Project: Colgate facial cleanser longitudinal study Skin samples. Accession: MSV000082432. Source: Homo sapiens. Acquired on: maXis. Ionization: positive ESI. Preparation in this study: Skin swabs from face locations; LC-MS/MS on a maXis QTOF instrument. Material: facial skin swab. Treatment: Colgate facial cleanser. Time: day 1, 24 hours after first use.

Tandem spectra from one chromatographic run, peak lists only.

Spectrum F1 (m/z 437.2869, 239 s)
# mz	abundance
437.2879	999
435.2556	133
137.1001	90
167.0716	89
137.0587	80
106.0760	76
251.1670	73
99.0461	70
421.2545	69
135.1142	68
321.1910	68
167.1040	67
243.1806	67
191.0990	64
235.1683	62
208.0803	61
247.0951	61
109.0619	58
385.1642	58
399.2485	58
283.1985	57
221.1168	55

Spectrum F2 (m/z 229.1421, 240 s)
# mz	abundance
229.1431	999
211.2049	271
171.1359	240
149.0585	203
151.0782	200
210.1985	190
176.1118	169
183.1429	71

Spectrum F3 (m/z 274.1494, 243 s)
# mz	abundance
91.0388	999
76.0486	243
157.1220	228
238.1242	220
173.1176	180
166.1021	166
111.0414	160
95.0846	143
107.0534	137
254.2398	137
135.1157	131
251.9775	131
240.1413	128
257.1580	126
151.1181	123
195.1007	123
255.2310	117
259.2286	117
155.1450	100
92.0411	46

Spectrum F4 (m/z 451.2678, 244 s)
# mz	abundance
451.2628	999
449.2566	261
309.1752	177
433.2529	169
215.1051	130
415.2266	111
333.1677	103
270.1537	102
336.1810	95
335.1897	90
123.0494	89
341.2513	87
265.1099	86
425.2408	86
405.2244	85
251.1374	77
107.0837	76
209.0760	76
171.0951	72
196.1021	69
407.3248	69
233.1480	64

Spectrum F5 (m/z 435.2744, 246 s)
# mz	abundance
435.2724	999
433.2497	161
183.0645	125
209.0835	123
138.0992	118
245.1435	116
215.1234	111
117.0518	105
184.0675	100
225.0770	98
299.1771	98
235.0921	95
205.0883	93
231.1196	89
233.1121	87
139.0526	86
247.0896	83
363.1876	82
307.1933	79
417.1827	78
177.0918	77
237.1748	75

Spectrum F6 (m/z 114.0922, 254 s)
# mz	abundance
114.0936	999
113.1032	134
113.9586	134

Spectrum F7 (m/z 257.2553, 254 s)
# mz	abundance
212.2081	999
163.0743	932
239.1581	657
179.1055	549
149.1367	496
91.0418	442
240.1331	442
227.0694	436
239.1296	436
153.1284	416
99.0795	342
158.1233	315
213.1217	281
123.0784	275
241.1587	255
213.1508	235
240.1675	208
176.1052	201

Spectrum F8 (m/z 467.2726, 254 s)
# mz	abundance
99.0445	999
447.2552	758
167.0767	582
465.2355	434
209.1264	417
195.1252	401
177.1321	395
276.2011	379
431.2760	379
103.0406	351
433.2059	346
352.2304	335
237.1595	329
464.3354	318
156.0785	307
171.1163	307
252.1227	307
121.0367	302
298.1690	302
229.1180	296
184.1077	285
259.1294	285

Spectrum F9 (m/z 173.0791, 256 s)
# mz	abundance
173.0791	999
98.9895	250
157.1291	181
127.1142	163
138.1037	141
147.0006	112
97.0002	93

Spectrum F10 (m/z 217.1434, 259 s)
# mz	abundance
217.1462	999
125.0991	139
97.1039	107
199.1395	43
139.1117	42
108.0927	34
190.1165	31
135.0865	27
166.9467	27
126.1017	26
107.0906	25
171.1027	23
153.0881	20
201.1513	20
171.1317	19
176.9532	16
213.9416	14
189.1641	6

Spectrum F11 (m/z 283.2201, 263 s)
# mz	abundance
283.2190	999
107.0510	269
266.1883	262
281.2143	256
101.0542	240
189.1238	240
263.2435	240
241.2072	219
237.1822	172
112.9910	169
267.1576	165
97.0683	153
151.0991	140
167.0966	137
239.2003	134
221.1120	94
266.1416	94
265.2237	87

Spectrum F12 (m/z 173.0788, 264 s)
# mz	abundance
173.0784	999
154.9875	168

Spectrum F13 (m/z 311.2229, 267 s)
# mz	abundance
173.1131	999
294.2219	884
185.1215	712
191.1825	679
210.1553	671
227.1286	663
179.1084	573
195.1868	565
209.1188	565
291.1999	524
293.2072	500
177.1239	491
277.1735	483
165.1249	475
133.1030	459
309.1994	450
165.0925	442
99.0805	409
207.1389	409
218.0700	409
291.1604	409
109.0678	401

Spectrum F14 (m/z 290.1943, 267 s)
# mz	abundance
255.1580	999
271.1766	347
209.1214	300
273.1792	280
227.1306	274
165.0946	267
121.1043	259
138.1401	254
176.1546	233
173.1462	217
107.0830	207
171.1436	189
275.2518	179
288.1911	171
191.0872	168
217.1820	160
262.2111	160
87.0480	158
113.0293	158
188.1111	153
181.1225	140
182.0511	137

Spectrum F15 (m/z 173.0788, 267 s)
# mz	abundance
173.0796	999
99.0015	197
155.1055	183
113.0982	118

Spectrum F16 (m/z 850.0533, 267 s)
# mz	abundance
808.0059	999
850.0485	412
543.9697	140
275.1689	128
808.9926	127
217.9827	112
255.1062	112
299.9185	112
342.1093	102
407.1354	102
349.1526	98
304.9259	92
377.1571	91
577.2211	91
583.2305	91
361.1831	88
289.1029	83
558.4693	83
188.0738	82
695.9733	80
97.0642	79
194.0937	79

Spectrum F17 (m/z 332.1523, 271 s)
# mz	abundance
149.0606	999
295.1967	269
249.1470	227
167.0683	215
91.0609	194
150.0588	184
251.2067	152
315.2833	140
175.1467	135
137.0615	126
315.2047	123
173.0780	116
173.1116	116
215.1848	116
163.1141	114
191.1077	109
277.1676	109
157.0846	102
205.0287	99
211.1258	97
273.1284	87
315.6759	85

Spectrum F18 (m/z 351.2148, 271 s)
# mz	abundance
351.2118	999
294.1327	250
197.0919	244
327.2307	209
349.1970	209
236.1032	206
263.1843	200
273.1859	181
145.1216	178
206.0924	178
152.1018	172
332.1698	165
276.1921	162
129.0575	156
219.1553	150
307.1507	150
320.9444	140
310.1798	131
349.2279	131
95.0854	122
333.1979	122
303.2868	72

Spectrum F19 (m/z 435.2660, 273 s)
# mz	abundance
433.2589	999
125.0909	313
197.1259	297
185.1083	291
191.0626	268
317.1286	220
111.0430	217
167.1448	217
263.9584	217
93.0674	214
127.0744	214
254.1140	211
417.2637	211
121.0422	207
212.0891	204
155.1062	201
225.1828	188
97.0273	185
269.1231	185
269.1702	182
239.1308	176
149.0189	163

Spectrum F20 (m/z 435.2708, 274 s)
# mz	abundance
435.2656	999
433.2532	131
433.2221	98
383.2167	92
249.1414	88
123.0760	82
189.1271	81
399.2588	79
417.2576	77
125.0572	76
229.1421	76
227.1303	69
259.1594	69
221.0857	68
249.1608	67
209.1416	63
115.0768	60
255.2254	60
331.1892	58
418.2689	58
402.2317	57
373.0445	52

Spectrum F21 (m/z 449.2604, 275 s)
# mz	abundance
449.2638	999
431.2597	152
162.0999	114
447.2346	112
211.1335	111
193.1179	103
139.0482	100
183.1020	94
393.2079	93
167.0983	84
402.2701	82
447.2735	81
387.2141	77
184.0957	76
133.0961	70
392.2107	69
127.0710	68
245.1327	68
351.1534	62
393.2578	57
339.1577	56
183.1382	54

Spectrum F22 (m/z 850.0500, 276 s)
# mz	abundance
807.9980	999
850.0447	610
675.9783	183
808.9963	125
655.9777	94
583.9760	81
319.9256	70
277.1814	64
328.9831	62
313.0884	62
321.0697	54
212.1336	51
391.9398	50
441.9829	50
481.9500	50
454.9590	49
324.1212	45
247.1250	45
417.1559	45
231.0566	43
554.2654	43
237.9460	43

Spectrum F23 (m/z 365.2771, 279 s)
# mz	abundance
307.2674	999
262.2123	615
240.2271	579
308.2747	262
126.0534	216
241.2339	195
150.0255	122
201.0856	100
263.2019	92
151.0842	87
151.1090	81
109.0562	78
263.2227	76
123.0613	74
333.1815	74
311.1547	67
280.2188	66
363.1819	66
322.2925	65
174.1342	56
171.1410	49

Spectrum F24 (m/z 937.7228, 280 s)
# mz	abundance
240.2327	999
343.2961	391
685.5839	370
241.2362	160
686.5883	118
344.3001	91
687.5895	29

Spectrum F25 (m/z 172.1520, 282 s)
# mz	abundance
168.1379	999
128.1100	763
114.0947	472
142.1195	373
155.1310	366
156.1374	315
170.1540	280
107.0886	222
111.0403	175
154.1202	154
142.9136	96
142.0299	68

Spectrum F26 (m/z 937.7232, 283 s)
# mz	abundance
240.2324	999
343.2961	492
685.5847	293
241.2375	180
686.5825	136
344.2950	133
687.5693	45
127.0771	32
217.9688	29
239.9276	28
695.4257	28
331.1180	27
230.9872	27
242.2396	26
582.3174	26
179.0907	26
365.2817	23
129.0729	22
175.0724	22
561.2587	22
572.2748	22
331.2310	21

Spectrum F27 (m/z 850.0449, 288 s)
# mz	abundance
808.0023	999
850.0496	349
808.9952	188
675.9845	83
543.9622	56
270.1687	52
227.9252	49
676.9988	42
312.2175	39
451.9625	38
523.9454	37
359.9485	37
695.9880	37
635.9654	32
583.9840	30
207.1155	29
471.9788	28
228.9155	27
792.0305	27
563.9664	26
409.9471	26
297.9363	25

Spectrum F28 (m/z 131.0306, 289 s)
# mz	abundance
131.0322	999
130.0861	120
130.8090	47

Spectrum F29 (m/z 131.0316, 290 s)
# mz	abundance
131.0336	999
91.0598	142
113.0551	142

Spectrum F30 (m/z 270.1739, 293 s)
# mz	abundance
229.2165	999
97.0981	713
253.2151	582
252.1765	494
141.0950	472
209.2057	472
224.1305	472
251.2052	472
211.1212	461
225.0739	450
95.0859	439
173.1173	384
211.0860	209

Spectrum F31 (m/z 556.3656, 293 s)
# mz	abundance
270.1731	999
539.3279	151
487.3450	142
271.1796	133
123.0746	128
127.0778	123
272.1656	123
204.1390	121
537.3433	121
233.1502	118
503.3236	117
253.1412	112
241.1403	105
101.0630	104
235.1277	100
177.1286	99
293.1754	99
285.1504	97
211.1794	94
273.1812	94
189.1226	92
423.3114	89

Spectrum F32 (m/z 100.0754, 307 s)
# mz	abundance
100.0745	999
100.0464	128
99.0418	111

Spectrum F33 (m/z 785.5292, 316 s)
# mz	abundance
268.2621	999
371.3271	756
269.2656	197
372.3331	151
275.1328	78
195.1066	76
207.0781	63
220.1450	62
443.2108	58
279.1556	55
579.3372	52
383.1464	51
263.1118	48
321.2142	47
346.1994	47
512.2671	47
270.2523	46
770.4809	46
754.4111	44
751.4296	42
322.2936	38
398.2824	38

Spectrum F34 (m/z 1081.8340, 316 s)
# mz	abundance
268.2634	999
371.3249	706
741.6481	257
269.2654	159
372.3314	148
742.6530	138
743.6511	60

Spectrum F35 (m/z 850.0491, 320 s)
# mz	abundance
807.9991	999
850.0537	332
809.0008	153
675.9840	110
563.9644	91
245.9397	75
299.9298	74
411.9397	71
810.0058	64
655.9714	57
299.1612	53
451.9523	49
676.9952	39
543.9636	38
583.9871	34
460.9767	32
246.9211	30
349.2940	30
318.0042	27
339.1768	27
225.9275	26
401.9587	26

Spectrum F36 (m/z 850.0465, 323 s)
# mz	abundance
807.9988	999
850.0527	254
809.0106	179
446.2794	116
371.2766	106
695.9911	87
451.2307	86
675.9871	75
227.9270	67
319.9321	64
523.9482	63
563.9819	63
402.2524	61
543.9612	48
349.2931	46
451.2663	40
245.9371	40
447.2744	40
91.0581	36
327.2507	34
466.3271	34
583.9764	33

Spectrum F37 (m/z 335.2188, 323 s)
# mz	abundance
335.2170	999
112.1211	105
316.1991	105
173.0561	85
95.0879	81
179.0726	81
121.1083	77
101.0672	67
191.1052	66
183.1712	62
300.0918	62
301.2364	61
123.1184	60
211.1664	60
219.1436	60
195.1078	59
273.1777	59
172.0876	58
203.0098	56
189.1289	55
221.1519	54
109.1064	48

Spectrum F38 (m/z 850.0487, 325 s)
# mz	abundance
808.0001	999
850.0508	393
675.9738	194
446.2803	106
563.9677	86
809.0057	84
245.9419	79
407.2229	79
371.2720	71
236.9625	69
543.9514	66
275.1505	63
319.9401	61
195.1242	59
277.1823	59
810.0151	58
247.1407	57
220.1406	56
209.1383	53
493.9643	52
430.2144	52
438.2140	52

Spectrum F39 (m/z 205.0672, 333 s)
# mz	abundance
99.0038	999
175.0213	661
205.0701	649
126.0555	183
187.1490	152

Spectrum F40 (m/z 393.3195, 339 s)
# mz	abundance
393.3247	999
239.1494	270
377.2766	247
369.1552	232
243.2412	221
151.1494	205
193.1663	198
123.0767	193
251.1674	174
187.1115	164
208.1422	164
221.1192	164
165.1528	159
233.1361	156
322.1940	154
146.0776	133
151.1027	125
194.1212	122
205.1495	120
287.2549	120
292.2028	120
350.3023	112

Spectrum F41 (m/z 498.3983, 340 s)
# mz	abundance
481.3754	999
498.4049	926
482.3783	219
243.2351	130
327.1974	125
133.0874	117
221.1409	72
203.1333	61
97.0993	59
287.2554	57
139.1114	49
177.1106	45
437.3488	45
156.1093	44
151.0934	37
479.3310	37
107.0790	36
483.3893	36
233.1509	35
313.2746	35
496.3669	35
175.1043	35

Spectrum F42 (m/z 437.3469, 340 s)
# mz	abundance
243.2349	999
297.2382	790
155.1839	708
421.2279	693
177.1093	686
197.1380	649
301.1773	633
107.0679	589
171.1159	544
283.1808	544
243.1783	529
305.2461	514
114.0945	462
87.0438	440
331.2191	440
161.0974	395
295.2262	388
299.1614	388
223.0522	380
199.2057	358
271.1819	343
303.2314	343

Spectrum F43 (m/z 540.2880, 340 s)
# mz	abundance
459.3283	999
460.3311	211
525.3975	171
526.3971	61
177.1109	57
461.3358	45
371.2288	41
131.0877	29
243.2251	26
97.1042	24
327.2097	22
163.1149	21
393.3364	20
437.3465	20

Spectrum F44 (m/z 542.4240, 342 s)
# mz	abundance
542.4267	999
525.3995	258
133.0878	177
177.1107	159
459.3295	155
540.3535	137
89.0622	130
172.1267	118
141.1224	117
255.2366	113
397.1969	112
225.1043	106
235.1399	106
243.2367	104
271.1635	95
155.1121	93
527.2710	93
223.1728	90
118.0784	89
249.1936	84
369.1606	84
265.1748	82

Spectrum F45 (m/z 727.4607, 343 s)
# mz	abundance
630.4814	999
631.4826	456
221.1353	164
243.2280	130
269.1659	127
89.0623	124
349.1277	120
635.4240	118
336.2977	112
421.2128	111
177.1166	109
403.2484	108
613.4576	108
380.1377	105
459.2803	105
95.0895	103
393.3258	102
133.0941	99
707.3788	99
433.1795	97
171.0986	96
329.2105	96

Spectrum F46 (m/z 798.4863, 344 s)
# mz	abundance
718.5298	999
719.5336	297
720.5418	133
243.2343	116
177.1117	100
133.0866	81
701.5140	54
221.1399	50
143.1063	45
309.1917	39
555.3433	30
193.1211	27
113.0605	26
399.2579	26
630.1027	26
211.1556	25
228.0398	25
138.0686	24
552.8871	24
434.1051	24
199.2076	22
155.1744	22

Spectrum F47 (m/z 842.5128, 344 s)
# mz	abundance
762.5533	999
763.5529	410
177.1093	133
764.5585	106
133.0852	99
287.2587	71
199.2005	60
243.2307	53
746.5303	41
117.0908	40
221.1335	39
175.0982	38
245.2389	32
443.1879	29
745.5443	29
341.2574	29
356.2926	27
89.0605	26
275.1686	26
291.2034	26
827.4694	26
766.5707	26

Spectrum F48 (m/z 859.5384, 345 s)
# mz	abundance
762.5621	999
763.5795	410
177.1104	331
193.1226	200
460.2986	187
243.2275	181
287.2614	162
277.2172	158
175.0741	152
441.2587	152
283.0142	150
764.5563	144
444.3625	142
764.4790	137
221.1925	135
767.5160	125
767.4838	121
843.5261	121
255.0656	114
239.1460	112
344.0901	110
269.1927	108

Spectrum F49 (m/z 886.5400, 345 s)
# mz	abundance
806.5781	999
807.5893	418
843.9807	290
177.1130	178
811.5349	162
808.5847	147
844.9769	135
309.1928	115
265.1636	95
258.9699	90
305.2679	80
183.0995	76
165.0544	75
563.9860	73
135.1061	72
355.9125	72
109.0282	70
271.1133	67
789.5530	66
266.1706	62
249.1362	62
251.1728	60

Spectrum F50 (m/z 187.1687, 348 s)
# mz	abundance
187.1667	999
95.0864	158
169.1352	106
115.1137	94
165.1155	92
97.0673	88
101.0591	71
163.1170	70
85.0990	67
146.9964	66
153.1236	58
149.1243	55
169.0950	55
160.0341	22
111.0745	20

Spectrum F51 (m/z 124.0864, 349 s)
# mz	abundance
124.0873	999
123.0438	154
123.0782	124

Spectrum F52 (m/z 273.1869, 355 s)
# mz	abundance
273.1865	999
271.2306	90
97.1016	86
100.0836	63
111.1204	49
91.0413	48
100.1203	47
123.0817	46
239.1897	46
255.1371	42
159.1132	41
271.1439	40
245.1955	38
145.0675	36
133.1001	36
238.2093	36
123.1153	34
166.0979	34
107.0860	29
147.0893	27
167.0656	26
257.1723	26

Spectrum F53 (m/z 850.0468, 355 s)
# mz	abundance
808.0043	999
809.0091	174
675.9753	163
563.9655	82
411.9434	76
431.9458	68
236.9627	67
227.9227	59
531.2615	53
523.9490	49
184.0750	47
248.9144	45
169.0922	41
245.9430	40
287.9982	40
299.9228	40
175.9862	38
359.9470	38
429.3253	38
247.0136	37
95.0855	36
543.9660	35

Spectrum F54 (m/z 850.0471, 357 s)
# mz	abundance
808.0009	999
850.0461	290
675.9772	150
808.9965	138
319.9268	83
655.9719	76
809.0503	71
236.9609	55
359.9463	48
765.9597	42
543.9504	36
173.0994	33
566.9423	31
237.9739	29
248.9158	28
810.0054	28
563.9423	27
291.1974	25
480.0174	25
676.9829	25
473.3658	23
234.1510	23

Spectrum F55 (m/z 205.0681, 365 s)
# mz	abundance
99.0059	999
205.0712	542
175.0195	497
169.0892	207
105.0699	45

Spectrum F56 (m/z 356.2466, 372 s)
# mz	abundance
276.2868	999
259.2668	758
197.2233	674
354.3232	392
277.2990	275
177.1306	251
85.0437	241
113.1353	241
260.2664	228
331.3134	221
341.0217	211
85.0991	191
193.1216	188
272.1786	171
341.1805	171
207.1413	164
337.3225	158
187.1486	151
293.2124	148
295.2221	148
239.2032	144
311.2082	144

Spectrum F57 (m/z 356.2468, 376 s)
# mz	abundance
259.2617	999
276.2861	752
331.3004	172
277.2122	140
95.0885	132
354.3203	132
235.2043	124
332.3073	118
158.9916	116
197.2327	115
265.2455	104
85.0970	99
187.1012	99
163.1103	94
175.1499	87
313.2833	85
149.0885	82
321.2834	81
279.2243	75
356.2504	74
337.2614	72
207.1302	71

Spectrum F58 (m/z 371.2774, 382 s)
# mz	abundance
371.2721	999
268.2598	114
165.0912	29
276.2863	28
352.3114	18
255.2569	15
269.2560	15
161.0394	14
353.3203	14
312.3209	14
369.2528	14
107.0838	12
355.2558	12
173.1124	12
139.1483	11
369.3501	10
251.1069	10
259.2033	10
351.2903	6
369.2910	5

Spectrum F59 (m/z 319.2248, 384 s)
# mz	abundance
283.2592	999
303.2418	440
134.1030	423
151.0912	401
228.1429	361
303.3711	339
177.1731	333
303.2750	327
285.2360	293
301.2119	293
189.1284	277
191.1414	271
235.2417	265
94.0709	260
284.2638	260
255.2296	248
265.2562	226
173.1243	192
207.1365	192
135.1134	152

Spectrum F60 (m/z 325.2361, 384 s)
# mz	abundance
293.2138	999
325.2379	648
279.2330	363
241.1677	232
218.1497	205
323.2502	198
95.0846	179
307.2206	175
135.1187	163
191.0300	160
307.2673	160
239.1635	158
277.2173	158
183.1375	155
294.2247	151
163.1234	141
195.1017	139
259.2090	136
280.2336	136
291.1991	136
189.1076	134
279.1867	134
